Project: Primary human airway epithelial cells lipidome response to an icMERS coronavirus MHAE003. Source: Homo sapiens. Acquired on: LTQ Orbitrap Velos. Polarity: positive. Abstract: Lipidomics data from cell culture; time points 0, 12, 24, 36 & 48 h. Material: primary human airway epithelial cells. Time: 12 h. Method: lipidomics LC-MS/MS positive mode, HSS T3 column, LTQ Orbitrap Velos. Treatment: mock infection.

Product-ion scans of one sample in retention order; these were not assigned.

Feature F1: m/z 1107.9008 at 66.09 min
433.4873 12
473.5125 10
504.6693 2
505.5205 64
531.5125 2
533.6460 5
603.7512 23
744.8468 2
1036.2310 14
1059.1948 8
1076.1460 100
1090.2925 6

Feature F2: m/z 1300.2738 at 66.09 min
333.3557 14
473.5108 14
546.7694 13
582.5040 14
609.9819 11
641.0881 20
645.7645 17
651.5176 15
658.5990 14
686.8157 14
687.8691 18
696.8074 29
697.7391 55
712.8767 30
713.7603 52
723.7608 60
725.7360 25
738.8622 23
739.7954 40
741.8583 27
768.0322 20
777.0795 28
934.0217 13
962.1073 11
1063.2882 21
1096.4409 14
1114.1823 13
1146.4645 16
1152.2198 15
1169.2616 22
1170.3761 12
1182.1290 16
1226.3463 12
1264.4965 25
1268.4425 34
1282.3468 100

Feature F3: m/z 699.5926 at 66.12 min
357.3921 47
375.4088 16
385.3945 3
429.4798 100
447.5065 3
680.9560 11
681.7971 50

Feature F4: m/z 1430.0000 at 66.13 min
577.8140 30
579.7136 100
603.7742 18
716.1425 17
761.0295 18
798.1700 21
808.7010 30
822.5391 19
825.7994 29
840.9103 20
842.8442 41
850.9170 55
851.7539 22
852.8099 24
853.8893 30
854.9023 84
856.7544 44
869.9811 20
881.3999 38
1049.4384 31
1101.2515 27
1122.1786 42
1164.7046 22
1274.5531 32
1318.6127 25
1342.4900 18
1356.4487 25
1357.6437 28
1370.4009 22
1371.9425 34
1394.6327 34
1398.6763 70
1399.4155 24
1411.7533 69
1412.5979 68
1421.9299 41

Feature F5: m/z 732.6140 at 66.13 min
97.1012 2
102.9848 43
120.9953 100
124.9997 2
184.0730 49
193.0160 8

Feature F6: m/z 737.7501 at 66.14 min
438.7468 3
513.7470 3
611.7310 3
620.9626 3
625.0464 5
625.8262 5
640.0035 3
650.9207 4
675.0594 5
677.0438 3
677.9902 6
679.9973 11
680.9456 4
681.8037 100
692.0511 3
692.9360 3
701.9805 5
702.8965 14
707.8594 3
709.9912 3
719.0071 7
719.9386 79
720.8962 36

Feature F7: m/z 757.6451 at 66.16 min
416.4134 4
434.7618 3
473.6618 4
476.6913 6
489.6856 5
490.7138 4
501.7114 6
503.3496 3
539.8313 3
545.9398 4
597.8581 3
601.9299 2
624.8571 4
625.9736 5
626.9664 4
630.0799 3
642.0316 3
644.9633 10
645.8940 4
657.5618 3
672.8892 3
696.9360 3
697.9240 13
699.2449 9
699.9146 64
702.0419 8
712.0851 10
712.8969 9
722.1086 8
725.4139 4
726.0945 8
730.1719 3
739.0591 25
740.0265 100
740.9933 10
742.5903 2

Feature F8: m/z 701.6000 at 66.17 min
357.3931 43
358.4025 48
359.3759 29
375.3849 12
376.3828 16
377.3694 8
385.4469 2
429.4466 62
430.4262 100
431.4128 66
432.3314 2
448.5461 3
681.7338 5
682.7750 85
683.7990 65

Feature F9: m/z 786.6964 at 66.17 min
184.1775 92
266.2994 4
364.4310 38
392.4726 37
393.4643 3
448.7310 3
501.6760 2
502.6606 2
504.5805 3
522.6101 3
532.7219 3
534.7831 3
550.9253 4
601.7259 8
645.9344 5
646.7614 3
669.0521 10
669.9308 15
684.9463 3
698.9207 4
699.8469 100
712.9930 3
726.1676 4
726.9814 4
727.9430 4
728.9547 7
729.9969 5
731.0375 3
740.0568 4
751.0190 4
754.0762 2
755.0499 3
759.1075 2
768.0403 35
769.0533 65
769.9215 6

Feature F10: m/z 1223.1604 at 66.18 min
524.8700 15
525.8450 24
526.8119 10
557.3657 3
577.7570 5
582.9543 4
591.9377 3
602.6353 3
610.6770 4
617.7943 5
619.0737 6
620.6964 4
621.7241 3
622.8353 3
625.0258 4
631.6382 3
645.9026 4
662.6665 7
671.4563 3
672.3901 4
674.9092 3
697.0621 13
697.9373 77
699.0135 100
700.0574 52
700.9656 6
716.0221 4
889.5789 3
1122.3639 5
1175.5542 3
1189.3058 3
1191.5043 3
1194.1860 4
1196.0992 4
1205.4246 20
1206.3806 4

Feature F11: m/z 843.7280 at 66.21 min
184.1361 100
184.8910 9
657.8916 2
658.9095 21
681.9752 5
703.1138 3
784.0436 2
825.2961 6
826.0271 56

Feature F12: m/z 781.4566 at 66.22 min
340.1673 38
390.4163 6
524.8340 2
650.9965 5
693.8092 4
694.8793 12
707.8909 2
721.8462 3
722.8625 3
724.1160 4
724.8857 4
725.8043 38
746.9225 3
762.5389 3
763.3820 23
764.4249 100
765.1094 4

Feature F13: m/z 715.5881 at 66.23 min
193.0525 9
211.1098 10
251.2239 4
253.3137 6
371.7238 2
373.2952 53
444.7146 6
445.4333 32
463.4320 100
464.0407 3
657.8304 2
658.7543 5
659.7858 4
696.9512 7
697.9172 14

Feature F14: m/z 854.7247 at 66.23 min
524.7924 2
543.7900 2
545.6252 3
549.7844 2
550.7328 2
552.8782 2
563.8699 2
584.7574 2
588.8242 2
597.7292 5
598.6927 5
599.8088 3
612.7821 7
669.9907 2
699.8121 100
700.7703 4
713.8901 85
714.8394 4
742.9369 16
766.1101 2
767.0258 3
767.8800 5
769.0865 2
794.9320 6
795.9741 11
797.0090 8
797.9508 4
798.9694 7
809.1350 3
811.8298 7
819.1552 4
820.0887 3
823.0477 3
836.1147 16
837.0309 64
837.9382 11

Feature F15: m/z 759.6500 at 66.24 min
185.2278 5
281.2357 6
282.2228 3
393.2971 2
429.4230 4
430.3792 4
435.6529 4
464.6751 4
491.5218 4
492.7594 3
503.4392 9
504.5078 4
525.8296 4
531.6993 6
627.0010 4
668.9858 4
686.9823 3
699.3783 4
700.0603 6
700.9165 11
701.9154 23
702.7375 4
703.8699 5
712.4800 3
713.1621 3
713.9397 3
723.1775 3
724.0909 12
725.2714 3
726.0157 5
727.0161 3
727.9277 3
730.0988 4
741.0453 28
742.0023 100
743.0239 11

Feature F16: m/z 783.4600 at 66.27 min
207.0945 3
305.6997 3
340.1575 15
341.2214 12
342.1772 14
393.4477 2
405.9065 3
428.7059 2
527.5859 3
599.8168 4
600.8090 2
613.9890 3
624.9108 3
629.8640 7
630.7903 6
645.0386 3
667.8779 3
672.1185 3
693.9900 3
709.9136 4
722.8364 3
723.7367 21
724.7013 13
725.3401 2
725.9760 6
726.8285 30
727.8622 13
738.0824 3
739.0948 3
740.0594 4
740.8188 3
751.9196 3
764.9056 57
765.8522 78
766.6552 100
774.5566 3

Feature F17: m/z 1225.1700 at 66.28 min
526.8067 22
565.7543 40
570.9447 18
575.9436 26
577.8448 26
596.7764 53
598.8060 25
603.7084 34
620.7076 31
621.8624 90
622.7516 79
624.8771 19
638.6442 35
640.9978 27
645.0981 21
648.7826 35
663.9146 30
699.0403 18
699.9911 32
701.1888 46
783.2113 18
889.0713 18
959.0603 29
1005.0037 28
1023.4740 18
1037.6012 30
1055.2444 31
1063.5643 19
1099.2512 21
1135.9181 20
1179.2716 40
1181.4246 23
1189.4792 32
1191.3795 19
1193.5562 19
1207.4642 100

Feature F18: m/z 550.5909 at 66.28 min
95.0856 1
97.1013 1
109.1012 1
123.1168 1
284.2946 10
293.3034 1
294.3152 7
296.3309 7
298.3104 1
300.3257 3
531.5695 1
532.5814 5
550.5865 100

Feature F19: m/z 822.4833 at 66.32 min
318.7924 5
479.8313 5
522.9157 9
523.7195 14
539.8553 5
548.7490 20
549.6671 10
550.7921 5
551.6781 8
591.8679 6
607.7847 8
620.8197 5
633.9330 6
665.0193 5
684.0084 4
694.8822 5
698.9574 5
700.7561 5
710.8169 5
721.1187 7
747.0563 8
760.9779 7
762.9598 10
764.0015 9
765.0032 9
766.0804 16
766.8788 20
779.0552 10
779.9399 14
787.0078 14
788.0894 11
792.9211 5
794.9279 5
804.1012 48
805.0773 100
806.1067 17

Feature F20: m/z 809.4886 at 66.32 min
390.4770 6
419.4901 5
454.5080 5
471.5530 7
493.7537 6
524.7094 9
534.8424 5
541.7291 4
553.7804 4
568.7637 4
625.7365 9
626.6281 5
639.9921 4
640.8005 5
646.8890 9
655.8285 9
665.0195 10
681.9790 4
683.9059 5
684.9800 6
687.8608 15
697.8750 34
710.9072 4
711.9796 15
736.0741 6
737.1597 8
748.9670 7
749.8231 20
750.9116 42
752.1174 8
753.1204 10
753.8584 100
755.0269 5
762.9883 12
791.0815 72
792.0880 88

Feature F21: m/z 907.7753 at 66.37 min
524.8949 89
525.7705 29
539.8201 7
551.8538 21
561.7139 6
577.6769 7
578.7969 8
579.8434 13
589.7518 44
616.8990 7
617.7280 10
624.7391 5
627.7347 7
653.8425 6
735.9229 6
753.3599 7
753.9740 6
767.9448 10
796.0173 6
797.0397 8
827.9399 13
846.0481 12
849.0459 10
850.0104 14
851.0276 12
851.9683 7
856.0850 16
858.0961 48
863.1075 9
872.8949 11
873.9607 35
875.1130 13
877.1641 9
890.2671 30
891.0840 100
891.9821 25

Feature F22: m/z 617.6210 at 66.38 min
151.1476 2
183.2249 2
197.2014 3
207.2079 3
211.2501 3
225.2758 6
239.2292 7
253.2932 7
281.3478 8
291.2804 3
295.3677 7
309.3653 8
323.3913 8
431.6620 2
491.5879 10
515.7464 3
519.6967 6
533.7017 10
543.8572 5
547.7128 6
559.7697 6
561.6001 11
571.8449 7
581.7815 9
585.8159 3
598.9308 6
599.8163 100
600.7485 4
601.8503 2

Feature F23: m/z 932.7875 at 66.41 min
549.7013 6
575.7141 4
576.7690 2
577.8123 10
587.7217 4
599.7678 4
603.7775 12
605.8112 4
613.7595 2
615.6840 14
633.8284 4
641.8834 2
643.8657 3
755.9552 2
784.0145 2
852.1116 5
854.0203 4
870.0493 11
872.1523 3
873.1085 3
875.1552 3
879.9865 12
882.0245 100
897.9866 41
899.1033 7
914.1761 10
915.1454 44
916.1274 5

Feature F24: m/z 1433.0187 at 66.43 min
374.0384 19
507.5319 17
561.1033 30
759.9564 22
760.8721 14
806.8295 15
809.9712 20
811.8669 19
822.0081 24
828.8883 29
839.8630 24
848.0697 33
850.9054 16
856.0503 25
858.6794 23
873.5895 20
906.5597 15
947.3065 17
967.0770 20
1039.3615 33
1137.9180 23
1160.4917 15
1176.2893 19
1192.5668 26
1204.4237 17
1227.8643 16
1229.6744 27
1257.5397 17
1273.3275 15
1294.6685 21
1333.3778 18
1372.5477 40
1373.5746 21
1390.6405 16
1414.6418 44
1415.5472 100

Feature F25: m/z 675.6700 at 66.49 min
251.2950 2
293.3077 3
307.3148 3
321.3993 3
363.4209 4
377.4601 3
489.7751 2
505.7733 4
562.7402 3
601.8173 4
615.7985 5
616.8113 4
617.7803 4
618.7275 18
619.7491 59
629.8611 12
630.8522 3
639.7849 6
642.9507 3
643.8054 5
645.9280 3
647.8627 3
656.8957 25
657.8640 100
658.8463 14

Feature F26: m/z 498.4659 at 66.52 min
479.7373 100

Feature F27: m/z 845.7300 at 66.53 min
184.1226 100
185.1011 23
186.1215 6
551.7230 2
589.6006 6
659.8125 4
660.7981 40
785.0409 3
785.9604 6
787.0972 3
787.9899 4
790.0474 4
809.1025 2
810.0918 3
827.0316 16
827.9922 59
829.0378 3

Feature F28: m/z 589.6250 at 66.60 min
137.1464 3
151.1880 6
277.3175 7
449.7802 3
463.7383 6
476.7021 7
477.7488 3
491.7851 4
505.8210 3
515.8235 4
519.6008 4
529.7076 7
531.8007 4
533.7789 6
551.8567 4
553.8063 9
557.8335 5
561.9050 4
570.8386 9
571.8167 100
572.7497 9

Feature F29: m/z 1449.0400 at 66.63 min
573.7614 11
574.7312 7
576.7504 14
599.6403 17
600.7880 6
601.7688 21
602.7422 10
604.7430 8
720.7159 8
827.7334 9
832.8541 10
843.7488 11
845.8361 25
846.8810 17
847.6801 17
848.7559 43
849.6865 26
850.8066 25
853.6963 9
854.6571 37
855.8207 13
856.7267 18
859.1593 7
871.7336 19
872.7756 50
873.7627 100
874.7068 53
875.7510 46
876.7324 31
881.7096 7
899.7151 18
900.8429 19
901.8289 12
1194.2755 6
1430.6511 6
1431.5680 14

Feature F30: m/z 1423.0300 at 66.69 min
573.7020 33
574.6946 12
575.6727 9
576.6767 9
598.5872 8
601.7047 13
602.7980 10
799.1683 9
821.3048 15
822.7531 12
832.5216 9
845.7118 7
847.5776 100
848.7126 92
849.7935 70
850.8694 61
855.6687 14
857.7885 5
873.8547 22
875.8936 24
876.7961 25
877.9368 6
906.2141 7
999.3646 5
1033.2004 6
1062.4137 13
1117.2040 5
1155.2892 6
1345.6721 8
1375.8695 12
1381.2643 9
1387.7334 9
1388.4857 5
1400.6450 7
1405.0876 15
1405.7756 14
